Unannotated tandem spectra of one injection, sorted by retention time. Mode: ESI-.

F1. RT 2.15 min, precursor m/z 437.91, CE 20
196.01 | 0.05
197.11 | 0.03
198.10 | 0.04
240.30 | 0.03
241.21 | 0.03
265.12 | 0.24
366.14 | 0.03
377.19 | 0.19
392.19 | 0.04
438.18 | 1.00

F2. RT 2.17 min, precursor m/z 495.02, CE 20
322.19 | 0.10
388.91 | 0.10
395.00 | 0.08
414.96 | 0.11
434.98 | 0.17
437.16 | 0.07
454.88 | 0.06
474.91 | 0.12
480.16 | 0.13
495.14 | 1.00

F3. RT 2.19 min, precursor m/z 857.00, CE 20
334.99 | 0.21
473.20 | 1.00
592.92 | 0.29
612.83 | 0.18
630.90 | 0.18
670.84 | 0.18
716.89 | 0.22
736.81 | 0.24
756.83 | 0.19
856.88 | 0.38

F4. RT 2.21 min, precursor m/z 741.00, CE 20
446.99 | 0.37
473.19 | 0.74
474.20 | 1.00
496.95 | 0.67
516.93 | 0.85
600.90 | 0.52
620.80 | 0.64
640.84 | 0.46
700.86 | 0.74
720.81 | 0.67

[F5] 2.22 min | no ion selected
420.50 | 0.07
480.21 | 0.83
489.20 | 1.00
508.11 | 0.05
524.80 | 0.06
552.20 | 0.10
568.60 | 0.14

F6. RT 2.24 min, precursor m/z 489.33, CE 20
283.09 | 1.00
283.45 | 0.04
489.15 | 0.34

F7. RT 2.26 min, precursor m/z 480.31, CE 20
255.20 | 0.52
283.23 | 1.00
283.60 | 0.05
480.18 | 0.20

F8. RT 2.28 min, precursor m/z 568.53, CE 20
282.20 | 0.08
283.24 | 1.00
283.69 | 0.11
404.95 | 0.09
424.88 | 0.09
508.22 | 0.44
530.07 | 0.09
532.09 | 0.17
533.00 | 0.12
568.89 | 0.13

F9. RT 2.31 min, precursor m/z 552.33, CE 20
160.90 | 0.18
162.90 | 0.56
283.21 | 1.00
348.08 | 0.18
403.19 | 0.28
471.84 | 0.35
492.17 | 0.56
492.41 | 0.38
551.96 | 0.40
552.15 | 0.55

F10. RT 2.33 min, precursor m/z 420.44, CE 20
128.18 | 0.31
207.06 | 0.46
300.98 | 0.30
336.94 | 0.38
340.96 | 0.63
353.03 | 0.41
360.97 | 0.84
380.92 | 0.44
400.88 | 0.29
420.08 | 1.00

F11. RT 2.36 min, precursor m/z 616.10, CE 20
298.95 | 0.31
331.27 | 0.24
335.97 | 0.17
358.04 | 0.20
368.00 | 0.17
385.95 | 0.18
431.95 | 0.23
555.96 | 0.20
575.90 | 0.45
615.92 | 1.00

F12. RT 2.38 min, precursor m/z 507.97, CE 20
164.90 | 0.18
172.13 | 0.31
211.05 | 0.31
230.98 | 0.37
283.20 | 0.77
311.29 | 0.32
334.98 | 0.20
447.87 | 0.21
487.90 | 0.23
508.03 | 1.00

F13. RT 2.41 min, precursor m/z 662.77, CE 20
283.09 | 0.88
378.98 | 0.25
412.91 | 0.26
438.92 | 0.32
478.90 | 0.41
498.92 | 0.30
518.95 | 0.35
542.86 | 0.24
642.81 | 0.29
662.85 | 1.00

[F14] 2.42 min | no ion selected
420.00 | 0.06
439.18 | 0.15
480.27 | 1.00
489.24 | 0.37
525.00 | 0.06
548.36 | 0.08

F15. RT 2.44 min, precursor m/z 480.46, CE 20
255.23 | 0.52
283.23 | 1.00
440.87 | 0.04
480.20 | 0.28

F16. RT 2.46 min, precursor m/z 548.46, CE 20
160.85 | 0.80
283.26 | 0.73
314.95 | 0.43
358.97 | 0.61
375.11 | 0.39
384.94 | 1.00
404.99 | 0.59
448.85 | 0.80
468.88 | 0.41
548.14 | 0.53

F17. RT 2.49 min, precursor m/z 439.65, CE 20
135.05 | 0.41
182.91 | 0.14
223.12 | 0.17
267.02 | 0.16
359.99 | 0.23
379.90 | 0.33
399.91 | 0.12
419.89 | 0.39
421.81 | 0.15
439.90 | 1.00

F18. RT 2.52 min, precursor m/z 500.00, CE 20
183.00 | 0.16
242.98 | 0.72
259.27 | 0.47
303.23 | 0.71
326.96 | 0.18
395.99 | 0.11
401.90 | 0.10
419.90 | 0.14
479.96 | 0.21
499.98 | 1.00

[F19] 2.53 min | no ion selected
479.94 | 1.00
489.22 | 0.92
570.00 | 0.67

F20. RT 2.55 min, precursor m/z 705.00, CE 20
389.00 | 0.22
392.98 | 0.20
400.93 | 0.30
428.88 | 0.19
434.92 | 0.24
480.87 | 0.28
520.90 | 0.24
624.91 | 0.25
684.87 | 0.33
704.87 | 1.00

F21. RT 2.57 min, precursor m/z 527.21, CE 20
302.96 | 0.24
321.01 | 0.23
331.00 | 0.32
342.94 | 0.37
362.95 | 0.66
382.98 | 0.32
446.95 | 0.31
466.89 | 0.21
506.93 | 0.35
526.89 | 1.00

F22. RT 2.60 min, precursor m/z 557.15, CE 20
325.08 | 0.63
328.93 | 0.34
372.91 | 0.36
412.93 | 0.60
416.91 | 0.39
452.85 | 0.61
473.01 | 0.37
476.84 | 0.46
536.85 | 0.58
556.90 | 1.00

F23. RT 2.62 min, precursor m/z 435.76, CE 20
196.04 | 0.17
291.95 | 0.08
310.02 | 0.11
311.89 | 0.08
332.00 | 0.16
356.02 | 0.11
375.94 | 0.12
395.96 | 0.16
415.95 | 0.17
436.11 | 1.00

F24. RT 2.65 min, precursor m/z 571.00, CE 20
313.01 | 0.28
339.02 | 0.24
346.96 | 0.23
380.92 | 0.25
386.94 | 0.32
406.89 | 0.35
426.96 | 0.26
506.91 | 0.27
530.90 | 0.25
570.86 | 1.00

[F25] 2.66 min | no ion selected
431.57 | 0.53
480.08 | 1.00
523.50 | 0.11

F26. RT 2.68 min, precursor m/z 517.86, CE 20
218.95 | 0.49
281.01 | 0.34
333.97 | 0.27
335.91 | 0.29
353.97 | 0.34
417.97 | 0.39
437.87 | 0.33
477.88 | 0.29
497.95 | 0.60
517.90 | 1.00

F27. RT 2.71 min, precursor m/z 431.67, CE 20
155.03 | 0.48
172.12 | 0.44
175.01 | 1.00
218.99 | 0.30
259.00 | 0.28
307.96 | 0.30
391.90 | 0.23
411.92 | 0.26
413.77 | 0.25
431.86 | 0.82

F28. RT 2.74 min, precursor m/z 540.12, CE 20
255.23 | 1.00
255.66 | 0.05
480.21 | 0.25

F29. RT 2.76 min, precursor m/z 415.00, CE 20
242.06 | 0.11
309.04 | 0.11
311.01 | 0.22
314.98 | 0.10
330.96 | 0.10
334.95 | 0.20
354.97 | 0.32
374.92 | 0.22
394.89 | 0.27
414.92 | 1.00

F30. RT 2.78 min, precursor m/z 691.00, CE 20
332.96 | 0.57
351.05 | 0.71
399.00 | 0.86
420.97 | 0.65
476.92 | 0.53
486.90 | 0.67
526.89 | 0.96
546.92 | 0.43
670.86 | 0.51
690.83 | 1.00

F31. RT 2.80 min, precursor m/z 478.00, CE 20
181.05 | 0.12
192.97 | 0.16
220.95 | 0.29
253.23 | 0.27
281.21 | 1.00
334.05 | 0.14
417.89 | 0.16
457.87 | 0.20
477.90 | 0.29
478.11 | 0.26

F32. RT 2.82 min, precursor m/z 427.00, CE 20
302.96 | 0.08
307.02 | 0.13
322.96 | 0.12
342.91 | 0.14
346.96 | 0.17
366.91 | 0.26
386.90 | 0.22
406.90 | 0.33
409.03 | 0.16
426.89 | 1.00

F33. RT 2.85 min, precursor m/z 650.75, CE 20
446.93 | 0.32
466.94 | 0.35
486.89 | 0.22
506.87 | 0.31
526.93 | 0.16
530.90 | 0.19
590.93 | 0.20
610.85 | 0.18
630.89 | 0.27
650.87 | 1.00

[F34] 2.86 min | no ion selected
455.29 | 1.00

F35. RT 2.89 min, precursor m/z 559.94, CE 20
243.01 | 0.53
262.94 | 0.53
283.04 | 0.54
302.96 | 0.58
307.02 | 0.45
348.06 | 0.59
395.91 | 0.50
479.94 | 0.47
539.89 | 0.56
559.88 | 1.00

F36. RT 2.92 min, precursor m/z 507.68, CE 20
210.96 | 0.36
323.95 | 0.48
343.95 | 0.33
364.09 | 0.62
368.04 | 0.58
375.92 | 0.73
383.88 | 0.50
467.93 | 0.83
487.95 | 0.36
507.89 | 1.00

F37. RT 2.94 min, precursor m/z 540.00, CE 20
255.23 | 1.00
480.21 | 0.21
539.91 | 0.09

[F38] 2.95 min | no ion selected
508.85 | 1.00

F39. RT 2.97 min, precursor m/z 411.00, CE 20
303.02 | 0.18
304.96 | 0.12
306.94 | 0.10
310.98 | 0.12
324.91 | 0.10
331.02 | 0.26
350.94 | 0.28
370.90 | 0.24
390.96 | 0.37
410.89 | 1.00

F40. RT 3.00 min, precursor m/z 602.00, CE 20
263.04 | 0.32
285.01 | 0.48
330.09 | 0.40
398.03 | 0.30
417.91 | 0.36
437.93 | 0.30
501.90 | 0.24
521.88 | 0.28
583.71 | 0.28
601.95 | 1.00

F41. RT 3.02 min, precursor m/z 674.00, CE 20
337.02 | 0.87
350.45 | 0.39
356.90 | 0.80
374.95 | 0.61
376.93 | 0.52
402.91 | 0.38
444.85 | 0.42
501.16 | 0.83
593.88 | 0.42
673.80 | 1.00

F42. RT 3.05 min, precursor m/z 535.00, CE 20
330.99 | 0.17
350.98 | 0.24
370.96 | 0.26
390.95 | 0.33
434.89 | 0.22
454.87 | 0.23
474.92 | 0.24
494.88 | 0.25
514.87 | 0.21
534.88 | 1.00

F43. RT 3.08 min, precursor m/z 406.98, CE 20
292.87 | 0.18
303.00 | 0.10
306.95 | 0.14
322.99 | 0.10
326.99 | 0.15
346.95 | 0.25
366.95 | 0.31
386.95 | 0.25
388.88 | 0.11
406.93 | 1.00

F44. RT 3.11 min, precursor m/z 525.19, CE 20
301.02 | 0.18
320.99 | 0.17
360.97 | 0.17
384.99 | 0.21
422.90 | 0.17
444.92 | 0.21
464.94 | 0.27
484.89 | 0.33
504.88 | 0.27
524.89 | 1.00

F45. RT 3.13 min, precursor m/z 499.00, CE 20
314.97 | 0.23
334.94 | 0.45
354.94 | 0.26
374.90 | 0.17
394.91 | 0.17
418.98 | 0.18
438.90 | 0.14
458.90 | 0.21
478.89 | 0.37
498.90 | 1.00

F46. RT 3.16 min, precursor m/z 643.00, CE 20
305.05 | 0.25
383.10 | 0.25
398.96 | 0.45
438.91 | 0.34
478.91 | 0.34
498.96 | 0.42
514.84 | 0.34
522.89 | 0.36
622.86 | 0.46
642.86 | 1.00

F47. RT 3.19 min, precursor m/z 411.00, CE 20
131.06 | 0.12
246.96 | 0.11
306.99 | 0.09
322.99 | 0.12
330.95 | 0.27
347.08 | 0.13
350.98 | 0.16
370.94 | 0.16
390.92 | 0.32
410.91 | 1.00

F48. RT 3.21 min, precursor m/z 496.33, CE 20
195.07 | 0.59
199.02 | 0.45
219.07 | 0.45
303.95 | 0.47
332.01 | 0.69
333.00 | 1.00
339.02 | 0.47
382.86 | 0.59
387.98 | 0.73
476.88 | 0.63

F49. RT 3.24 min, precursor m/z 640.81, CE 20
388.97 | 0.25
436.92 | 0.33
454.88 | 0.27
476.95 | 0.36
480.96 | 0.27
520.95 | 0.33
540.86 | 0.31
620.83 | 0.31
622.90 | 0.33
640.84 | 1.00

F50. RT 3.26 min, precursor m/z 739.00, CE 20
378.95 | 0.43
384.98 | 0.40
404.95 | 0.44
486.93 | 0.55
514.91 | 0.51
554.96 | 0.45
616.88 | 0.47
638.99 | 0.49
678.90 | 0.71
738.85 | 1.00

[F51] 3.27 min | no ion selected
406.24 | 0.58
430.00 | 1.00

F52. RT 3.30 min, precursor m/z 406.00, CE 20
172.07 | 0.12
173.12 | 0.12
233.00 | 0.18
302.07 | 0.15
305.96 | 0.13
318.05 | 0.14
320.04 | 0.13
365.93 | 0.18
385.93 | 0.27
405.93 | 1.00

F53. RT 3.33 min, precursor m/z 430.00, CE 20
153.00 | 0.28
193.01 | 0.33
257.09 | 0.23
286.06 | 0.24
306.01 | 0.15
329.96 | 0.17
341.98 | 0.19
346.04 | 0.17
389.93 | 0.23
429.91 | 1.00

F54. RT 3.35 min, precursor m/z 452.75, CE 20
307.01 | 0.13
328.96 | 0.31
333.04 | 0.16
348.98 | 0.16
352.91 | 0.13
372.97 | 0.15
392.91 | 0.17
412.89 | 0.29
432.90 | 0.36
452.90 | 1.00

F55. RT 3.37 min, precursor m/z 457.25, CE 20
312.99 | 0.19
333.01 | 0.26
352.97 | 0.19
357.03 | 0.22
376.92 | 0.17
396.88 | 0.11
416.90 | 0.26
436.92 | 0.31
438.88 | 0.19
456.90 | 1.00

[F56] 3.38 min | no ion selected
406.88 | 1.00
413.40 | 0.75

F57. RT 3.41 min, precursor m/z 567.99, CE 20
283.27 | 0.72
330.94 | 0.20
346.05 | 0.17
422.94 | 0.17
423.99 | 0.20
447.94 | 0.36
459.96 | 0.22
508.21 | 0.30
547.88 | 0.26
567.95 | 1.00

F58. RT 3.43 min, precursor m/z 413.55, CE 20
177.03 | 0.34
223.02 | 0.21
317.21 | 0.95
346.00 | 0.35
353.92 | 0.22
367.28 | 0.33
373.91 | 0.31
393.98 | 0.25
395.82 | 0.24
413.88 | 1.00

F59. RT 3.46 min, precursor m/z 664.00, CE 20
307.11 | 0.47
314.99 | 0.29
346.96 | 0.33
366.93 | 0.48
384.00 | 0.23
431.99 | 0.32
439.89 | 0.37
441.88 | 0.27
601.05 | 0.23
663.89 | 1.00

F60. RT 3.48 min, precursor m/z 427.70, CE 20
168.98 | 0.30
171.00 | 0.31
191.01 | 0.25
195.00 | 0.53
304.00 | 0.28
323.99 | 0.25
343.96 | 0.21
388.03 | 0.25
407.98 | 0.39
427.91 | 1.00

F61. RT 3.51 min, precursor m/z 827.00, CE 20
343.15 | 1.00
344.96 | 0.64
358.85 | 0.79
554.89 | 0.64
582.88 | 0.62
602.92 | 0.89
618.87 | 0.66
622.92 | 0.77
642.90 | 0.73
826.81 | 0.96

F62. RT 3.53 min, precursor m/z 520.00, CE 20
308.07 | 0.15
335.99 | 0.38
346.07 | 0.22
347.14 | 0.54
355.96 | 0.16
431.99 | 0.20
439.95 | 0.19
451.85 | 0.14
459.91 | 0.26
519.90 | 1.00

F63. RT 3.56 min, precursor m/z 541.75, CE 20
237.05 | 0.17
243.01 | 0.41
244.96 | 0.31
255.25 | 0.38
256.24 | 0.52
264.96 | 0.36
357.94 | 0.21
411.87 | 0.22
521.91 | 0.28
541.88 | 1.00

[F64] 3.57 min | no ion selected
481.40 | 1.00
509.15 | 0.83

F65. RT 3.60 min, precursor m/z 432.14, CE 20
155.00 | 0.84
156.05 | 0.27
172.10 | 0.44
175.04 | 1.00
195.02 | 0.35
198.99 | 0.22
218.99 | 0.32
259.01 | 0.25
391.97 | 0.42
431.94 | 0.54

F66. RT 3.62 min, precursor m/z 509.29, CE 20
304.99 | 0.28
325.00 | 0.49
344.91 | 0.44
365.01 | 0.30
404.94 | 0.28
424.88 | 0.26
428.91 | 0.31
448.86 | 0.38
488.93 | 0.43
508.90 | 1.00

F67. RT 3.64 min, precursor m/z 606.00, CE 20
309.00 | 0.48
333.05 | 0.28
357.86 | 0.24
384.90 | 0.40
398.01 | 0.21
433.10 | 0.51
437.84 | 0.20
525.96 | 0.22
565.87 | 0.19
605.92 | 1.00

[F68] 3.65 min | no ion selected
480.50 | 0.17
567.18 | 0.83
581.00 | 1.00

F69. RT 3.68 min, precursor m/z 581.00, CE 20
321.00 | 0.24
368.95 | 0.33
372.99 | 0.29
396.92 | 0.26
416.90 | 0.29
456.90 | 0.37
520.87 | 0.34
540.91 | 0.48
560.90 | 0.50
580.91 | 1.00

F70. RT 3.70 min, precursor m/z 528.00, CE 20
204.97 | 0.48
211.02 | 0.51
230.96 | 0.20
270.93 | 0.23
275.04 | 0.22
336.01 | 0.30
482.08 | 0.25
507.97 | 0.33
509.80 | 0.25
527.90 | 1.00

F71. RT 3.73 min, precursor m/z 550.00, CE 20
292.96 | 0.24
341.95 | 0.19
345.93 | 0.22
365.92 | 0.27
385.94 | 0.43
405.91 | 0.21
469.86 | 0.21
490.31 | 0.18
529.87 | 0.47
549.87 | 1.00

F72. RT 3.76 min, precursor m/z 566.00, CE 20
281.22 | 1.00
281.69 | 0.05
336.04 | 0.05
339.96 | 0.04
401.90 | 0.06
506.20 | 0.32
565.91 | 0.15

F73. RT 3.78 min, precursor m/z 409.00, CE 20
172.11 | 0.11
304.96 | 0.48
313.16 | 0.42
328.98 | 0.22
340.99 | 0.18
346.12 | 0.11
348.99 | 0.19
368.95 | 0.31
388.89 | 0.32
408.92 | 1.00

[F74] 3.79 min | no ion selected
649.00 | 1.00

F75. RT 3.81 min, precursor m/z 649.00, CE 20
366.96 | 0.32
379.02 | 0.30
400.94 | 0.44
464.87 | 0.37
484.96 | 0.37
528.89 | 0.34
588.84 | 0.55
608.87 | 0.39
628.88 | 0.46
648.84 | 1.00

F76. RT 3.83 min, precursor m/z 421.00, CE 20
276.97 | 0.19
317.00 | 0.21
320.99 | 0.22
340.98 | 0.35
352.85 | 0.14
360.92 | 0.23
380.92 | 0.30
400.91 | 0.29
403.13 | 0.49
420.91 | 1.00

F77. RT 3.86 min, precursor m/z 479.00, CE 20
314.99 | 0.30
334.96 | 0.38
354.94 | 0.19
358.97 | 0.20
378.98 | 0.30
398.91 | 0.16
418.89 | 0.26
438.88 | 0.36
458.90 | 0.25
478.93 | 1.00

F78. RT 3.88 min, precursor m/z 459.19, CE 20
315.06 | 0.30
332.98 | 0.33
334.99 | 0.47
358.97 | 0.27
379.01 | 0.26
398.88 | 0.32
418.89 | 0.58
438.89 | 0.65
458.88 | 1.00
459.15 | 0.42

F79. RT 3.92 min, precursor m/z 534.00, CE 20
312.28 | 1.00
312.80 | 0.07
317.95 | 0.06
329.94 | 0.06
349.93 | 0.06
370.01 | 0.11
473.94 | 0.11
493.90 | 0.09
513.87 | 0.12
533.92 | 0.30

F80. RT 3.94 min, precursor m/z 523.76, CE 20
205.00 | 0.27
224.99 | 0.12
226.99 | 0.18
246.96 | 0.26
379.96 | 0.12
417.83 | 0.12
443.84 | 0.12
464.16 | 0.16
503.89 | 0.19
523.88 | 1.00

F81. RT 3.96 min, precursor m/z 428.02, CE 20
169.01 | 0.22
170.99 | 0.43
172.13 | 0.15
254.95 | 0.24
343.92 | 0.16
347.99 | 0.30
387.93 | 0.20
407.92 | 0.30
427.89 | 1.00
428.21 | 0.30

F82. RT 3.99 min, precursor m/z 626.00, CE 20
328.99 | 0.43
368.97 | 0.28
401.86 | 0.26
437.97 | 0.23
441.95 | 0.31
453.05 | 0.42
540.09 | 0.28
565.85 | 0.31
585.88 | 0.37
625.91 | 1.00

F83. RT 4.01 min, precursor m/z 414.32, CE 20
157.04 | 0.54
181.05 | 0.52
241.02 | 0.44
346.05 | 0.30
353.93 | 0.32
356.00 | 0.35
373.95 | 0.28
374.99 | 0.33
393.99 | 0.36
413.98 | 1.00

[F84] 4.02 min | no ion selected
426.71 | 0.25
524.38 | 1.00

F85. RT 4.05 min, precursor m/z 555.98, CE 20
236.91 | 0.30
238.99 | 0.35
259.07 | 0.30
298.96 | 0.61
388.04 | 0.41
391.93 | 0.60
455.83 | 0.59
515.93 | 0.66
535.90 | 0.38
555.89 | 1.00

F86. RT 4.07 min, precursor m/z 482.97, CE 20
298.97 | 0.18
316.96 | 0.15
318.96 | 0.41
338.93 | 0.18
358.96 | 0.23
402.95 | 0.21
422.90 | 0.17
442.86 | 0.25
462.92 | 0.25
482.90 | 1.00

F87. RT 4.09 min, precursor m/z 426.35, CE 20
172.10 | 0.53
205.08 | 0.29
281.20 | 0.41
342.98 | 0.48
366.95 | 0.46
386.00 | 0.33
386.89 | 0.34
405.89 | 0.34
406.88 | 1.00
426.12 | 0.88

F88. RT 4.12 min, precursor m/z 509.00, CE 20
325.01 | 0.19
344.98 | 0.17
364.98 | 0.17
388.94 | 0.18
408.90 | 0.18
428.92 | 0.24
448.92 | 0.28
468.91 | 0.29
488.87 | 0.35
508.92 | 1.00

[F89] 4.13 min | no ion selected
446.29 | 0.30
458.36 | 0.50
524.07 | 1.00
570.43 | 1.00

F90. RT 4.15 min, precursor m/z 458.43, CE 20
334.96 | 0.32
344.89 | 0.30
350.95 | 0.35
354.97 | 0.54
358.94 | 0.54
378.93 | 0.76
398.90 | 0.71
418.95 | 1.00
438.90 | 0.78
458.15 | 0.75

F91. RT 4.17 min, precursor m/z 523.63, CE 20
205.02 | 0.29
229.19 | 0.54
247.06 | 0.30
283.24 | 0.70
356.05 | 0.26
399.93 | 0.30
463.91 | 0.49
483.91 | 0.30
503.86 | 0.58
523.93 | 1.00

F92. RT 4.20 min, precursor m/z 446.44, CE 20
302.97 | 0.55
322.98 | 0.32
340.95 | 0.22
346.91 | 0.23
366.92 | 0.45
385.95 | 0.32
386.97 | 0.50
406.93 | 0.60
426.90 | 0.42
446.17 | 1.00

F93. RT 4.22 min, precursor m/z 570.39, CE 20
341.02 | 0.44
396.99 | 0.94
421.97 | 0.62
450.89 | 0.93
462.82 | 0.42
490.84 | 0.67
510.38 | 0.71
530.93 | 0.87
550.90 | 0.63
570.01 | 1.00

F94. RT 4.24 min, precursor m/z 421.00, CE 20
301.06 | 0.12
317.00 | 0.20
336.98 | 0.11
340.98 | 0.36
360.94 | 0.29
380.94 | 0.40
400.91 | 0.37
403.14 | 0.53
403.65 | 0.11
420.96 | 1.00

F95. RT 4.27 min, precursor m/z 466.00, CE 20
172.12 | 0.20
193.15 | 0.14
236.09 | 0.17
293.12 | 0.34
385.94 | 0.20
405.93 | 0.17
425.93 | 0.18
445.90 | 0.29
465.96 | 0.46
466.19 | 1.00

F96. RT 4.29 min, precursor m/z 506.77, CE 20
303.02 | 0.15
342.94 | 0.21
382.96 | 0.18
386.95 | 0.17
406.93 | 0.32
426.93 | 0.34
446.92 | 0.37
466.90 | 0.33
486.89 | 0.35
506.90 | 1.00

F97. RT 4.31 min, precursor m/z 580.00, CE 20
298.99 | 0.22
346.12 | 0.22
395.90 | 0.32
433.91 | 0.21
499.87 | 0.26
519.91 | 0.28
539.90 | 0.31
559.83 | 0.26
579.87 | 1.00
580.20 | 0.71

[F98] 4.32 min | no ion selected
455.40 | 0.35
480.24 | 0.35
490.00 | 1.00
568.38 | 0.60
766.80 | 0.40

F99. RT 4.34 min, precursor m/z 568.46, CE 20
282.26 | 0.22
283.24 | 1.00
283.67 | 0.17
404.97 | 0.17
424.91 | 0.22
488.86 | 0.18
508.25 | 0.21
508.86 | 0.15
548.86 | 0.22
568.84 | 0.30

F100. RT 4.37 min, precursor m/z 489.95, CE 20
172.14 | 0.56
255.20 | 0.60
389.94 | 0.37
409.93 | 0.31
410.36 | 0.31
429.85 | 0.31
449.91 | 0.48
469.94 | 0.67
489.91 | 1.00
490.18 | 0.85

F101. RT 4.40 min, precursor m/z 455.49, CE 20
310.97 | 0.11
326.98 | 0.09
330.01 | 0.09
330.97 | 0.12
332.08 | 0.10
355.93 | 0.08
375.94 | 0.09
415.88 | 0.10
435.92 | 0.12
455.16 | 1.00

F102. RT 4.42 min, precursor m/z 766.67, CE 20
442.91 | 0.28
531.03 | 0.28
563.50 | 0.85
565.50 | 1.00
606.90 | 0.24
686.89 | 0.26
706.85 | 0.27
746.87 | 0.43
766.33 | 0.65
766.85 | 0.65

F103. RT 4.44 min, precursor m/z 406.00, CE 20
172.09 | 0.01
186.12 | 0.01
187.10 | 0.01
326.02 | 0.03
345.99 | 0.02
360.15 | 0.02
365.94 | 0.03
385.95 | 0.03
391.14 | 0.01
406.12 | 1.00

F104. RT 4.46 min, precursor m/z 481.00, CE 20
256.21 | 0.31
335.02 | 0.21
336.96 | 0.33
356.95 | 0.31
400.95 | 0.20
420.97 | 0.29
440.92 | 0.35
460.85 | 0.37
480.90 | 0.55
481.10 | 1.00

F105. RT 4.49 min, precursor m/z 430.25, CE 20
172.11 | 0.09
192.95 | 0.14
195.08 | 0.10
326.13 | 0.08
341.95 | 0.09
370.02 | 0.11
389.90 | 0.20
409.93 | 0.13
412.74 | 0.16
430.08 | 1.00

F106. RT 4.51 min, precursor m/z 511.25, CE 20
307.03 | 0.28
337.19 | 0.28
366.96 | 0.33
410.89 | 0.28
430.91 | 0.27
450.98 | 0.31
465.15 | 0.36
470.88 | 0.32
510.87 | 1.00
511.31 | 0.28

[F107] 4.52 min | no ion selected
489.20 | 0.57
496.80 | 0.57
647.60 | 1.00

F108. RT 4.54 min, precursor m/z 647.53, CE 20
346.90 | 0.04
452.93 | 0.06
473.20 | 0.33
474.19 | 1.00
474.71 | 0.08
523.94 | 0.05
607.88 | 0.05
629.89 | 0.06
647.17 | 0.07
647.91 | 0.15

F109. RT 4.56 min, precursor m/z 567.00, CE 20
281.24 | 0.61
282.25 | 1.00
334.96 | 0.28
402.94 | 0.14
422.90 | 0.26
466.88 | 0.25
507.19 | 0.38
526.86 | 0.16
546.92 | 0.18
566.89 | 0.58

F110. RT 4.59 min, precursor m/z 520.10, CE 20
300.17 | 0.30
355.92 | 0.39
373.92 | 0.36
399.98 | 0.43
435.90 | 0.35
459.95 | 0.32
474.23 | 0.58
479.97 | 0.35
499.87 | 0.74
519.97 | 1.00

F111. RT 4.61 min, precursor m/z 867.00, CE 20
526.92 | 0.38
542.95 | 0.34
550.95 | 0.36
602.88 | 0.45
640.84 | 0.44
702.94 | 0.49
746.81 | 0.43
806.84 | 0.36
826.82 | 0.39
866.79 | 1.00

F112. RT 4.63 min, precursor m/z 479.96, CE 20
203.12 | 0.05
255.22 | 1.00
283.26 | 0.11
299.16 | 0.07
300.16 | 0.13
439.88 | 0.04
479.91 | 0.07
480.14 | 0.26

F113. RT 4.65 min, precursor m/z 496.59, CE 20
312.98 | 0.33
332.96 | 0.31
352.99 | 0.20
372.98 | 0.22
396.90 | 0.23
416.96 | 0.25
436.95 | 0.21
456.89 | 0.28
476.87 | 0.30
496.90 | 1.00

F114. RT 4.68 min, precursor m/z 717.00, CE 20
472.96 | 0.36
512.82 | 0.30
532.94 | 0.38
552.91 | 0.27
556.87 | 0.39
616.85 | 0.32
656.92 | 0.27
676.83 | 0.48
696.84 | 0.42
716.87 | 1.00

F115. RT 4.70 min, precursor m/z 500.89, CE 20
316.99 | 0.19
336.99 | 0.18
356.93 | 0.29
400.90 | 0.24
420.94 | 0.19
440.92 | 0.24
460.87 | 0.15
480.89 | 0.21
500.90 | 0.35
501.17 | 1.00

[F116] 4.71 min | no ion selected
467.25 | 0.24
472.36 | 0.15
489.64 | 1.00
568.25 | 0.24
606.00 | 0.44
641.50 | 0.06

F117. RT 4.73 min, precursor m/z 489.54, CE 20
283.07 | 1.00
283.65 | 0.06
365.89 | 0.07
401.01 | 0.07
409.20 | 0.17
429.83 | 0.06
449.87 | 0.06
469.95 | 0.11
489.17 | 0.59
489.91 | 0.34

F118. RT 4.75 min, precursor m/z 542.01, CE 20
244.97 | 0.15
255.23 | 0.49
256.21 | 0.67
257.22 | 0.42
299.17 | 0.17
300.29 | 0.11
473.21 | 0.10
474.18 | 1.00
482.23 | 0.45
542.02 | 0.35

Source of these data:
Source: Mus musculus
MS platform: ABI Sciex 5500 QTrap
Preparation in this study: Lens homogenized in PBS, chloroform/methanol extraction with NaCl phase separation, dried organic phase reconstituted in chloroform/methanol; reversed-phase C18 LC, negative mode on ABI Sciex 5500 QTrap (EMS with IDA, precursor scans).
Genotype: wild type
Material: embryonic eye lens
Method: precursor scan 283, negative mode, C18
Time: embryonic day 18.5
Sample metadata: chromatography: Reversed phase; Thermo Accucore C18 (100 x 4.6mm, 2um)
Dataset: Deficiency in glutathione peroxidase 4 (GPX4) results in abnormal lens development and newborn cataract
